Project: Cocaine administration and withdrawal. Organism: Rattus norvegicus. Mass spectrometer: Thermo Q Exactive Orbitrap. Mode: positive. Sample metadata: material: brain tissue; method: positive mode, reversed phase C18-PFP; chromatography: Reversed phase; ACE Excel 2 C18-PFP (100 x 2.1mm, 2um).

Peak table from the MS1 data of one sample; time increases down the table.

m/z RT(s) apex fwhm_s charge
737.4 350 3.4e4 6 -
902.3 350 3.4e4 4 -
966.2 350 3.3e4 4 -
445.3 350 3.2e4 9 -
862.7 350 3.0e4 7 1
705.7 350 2.9e4 6 1
609.4 350 1.1e5 5 -
603.4 350 1.0e5 3 1
904.0 350 9.9e4 6 -
905.1 350 9.3e4 2 1
607.5 350 8.7e4 9 -
908.6 350 6.9e4 5 1
618.4 350 6.5e4 3 -
310.4 350 5.4e4 3 -
887.4 350 4.8e4 8 -
210.2 350 4.7e4 12 -
735.5 350 4.3e4 4 -
728.5 350 4.3e4 3 -
697.5 350 4.2e4 7 1
715.4 350 3.9e4 23 1
933.6 350 3.8e4 3 1
491.6 350 3.5e4 4 -
790.5 350 3.4e4 4 -
925.7 350 3.3e4 3 -
753.2 350 3.2e4 3 -
746.4 350 3.1e4 3 -
703.5 350 3.1e4 6 -
951.7 350 3.0e4 4 -
935.5 350 2.9e4 7 -
650.3 350 2.8e4 3 -
413.4 351 1.2e5 3 -
305.3 351 1.0e5 2 -
620.5 351 1.0e5 3 -
623.2 351 8.1e4 3 1
369.4 351 7.8e4 7 -
885.2 351 7.4e4 3 -
283.2 351 6.7e4 2 -
586.3 351 5.1e4 5 -
627.3 351 3.6e4 6 -
695.6 351 3.5e4 7 -
